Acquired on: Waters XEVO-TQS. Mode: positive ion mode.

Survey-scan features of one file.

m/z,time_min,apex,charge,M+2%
496.454,0.58,1.1e7,-,-
473.922,0.58,9.9e6,-,-
628.827,0.58,8.0e6,-,-
540.878,0.63,8.2e6,-,-
140.073,0.74,8.4e6,-,-
606.360,0.79,1.2e7,-,-
488.261,0.79,9.2e6,-,-
562.065,0.79,9.0e6,-,-
408.181,0.79,8.1e6,-,-
570.515,0.84,8.2e6,-,-
534.669,0.84,8.2e6,-,-
606.232,0.90,1.1e7,-,-
362.794,0.90,9.0e6,-,-
488.005,0.90,8.7e6,-,-
584.917,0.90,8.7e6,-,-
798.191,1.00,1.0e7,-,-
555.088,1.00,8.6e6,-,-
473.858,1.00,8.1e6,-,-
753.770,1.05,1.0e7,-,-
628.635,1.11,9.9e6,-,-
754.538,1.11,7.9e6,-,-
598.935,1.11,7.9e6,-,-
570.131,1.11,7.8e6,-,-
359.594,1.16,8.3e6,-,-
518.474,1.27,1.1e7,-,-
562.642,1.27,9.6e6,-,-
570.451,1.27,9.1e6,-,-
473.986,1.27,8.3e6,-,-
430.201,1.27,8.2e6,-,-
797.935,1.32,8.6e6,-,-
460.543,1.37,9.7e6,-,-
570.579,1.37,8.6e6,-,-
430.393,1.42,8.6e6,-,-
496.262,1.48,1.0e7,-,-
487.941,1.48,9.2e6,-,-
325.857,1.48,9.1e6,-,-
496.326,1.53,9.5e6,-,-
528.076,1.53,8.7e6,-,-
754.602,1.53,8.2e6,-,-
584.149,1.58,1.2e7,-,-
539.854,1.58,8.4e6,-,-
554.960,1.58,8.1e6,-,-
474.498,1.64,1.0e7,-,-
628.187,1.64,9.7e6,-,-
583.893,1.64,9.0e6,-,-
488.005,1.64,8.6e6,-,-
473.858,1.64,7.6e6,-,-
583.829,1.69,1.1e7,-,-
496.518,1.69,9.2e6,-,-
628.571,1.69,9.0e6,-,-
496.582,1.69,8.6e6,-,-
687.075,1.69,7.8e6,-,-
518.090,1.74,1.1e7,-,-
628.315,1.74,1.0e7,-,-
584.789,1.74,1.0e7,-,-
540.942,1.85,9.2e6,-,-
539.918,1.85,8.9e6,-,-
584.981,1.85,8.8e6,-,-
518.538,1.90,1.0e7,-,-
598.935,1.90,8.6e6,-,-
516.746,1.90,7.9e6,-,-
430.137,1.90,7.8e6,-,-
528.140,1.95,8.3e6,-,-
570.131,1.95,8.2e6,-,-
561.937,1.95,8.0e6,-,-
606.488,2.00,1.1e7,-,-
540.686,2.00,1.1e7,-,-
606.552,2.00,9.6e6,-,-
528.652,2.00,9.4e6,-,-
570.451,2.00,8.2e6,-,-
628.507,2.06,9.7e6,-,-
628.635,2.06,9.2e6,-,-
518.602,2.06,8.7e6,-,-
752.298,2.06,8.7e6,-,-
797.871,2.06,8.2e6,-,-
570.195,2.06,7.4e6,-,-
562.065,2.11,1.1e7,-,-
606.424,2.11,9.7e6,-,-
578.708,2.11,8.8e6,-,-
606.104,2.16,1.0e7,-,-
460.159,2.16,9.7e6,-,-
516.682,2.16,9.2e6,-,-
752.362,2.16,8.5e6,-,-
584.021,2.22,9.5e6,-,-
539.726,2.22,7.4e6,-,-
387.888,2.27,1.1e7,-,-
622.682,2.27,1.1e7,-,-
628.443,2.32,1.0e7,-,-
460.415,2.32,9.2e6,-,-
496.582,2.32,8.2e6,-,-
599.127,2.32,8.1e6,-,-
325.921,2.37,9.3e6,-,-
460.543,2.37,7.7e6,-,-
606.296,2.43,9.3e6,-,-
496.454,2.48,1.0e7,-,-
496.134,2.48,8.4e6,-,-
555.280,2.48,8.2e6,-,-
628.763,2.48,7.5e6,-,-
473.986,2.58,9.0e6,-,-
555.088,2.58,7.9e6,-,-
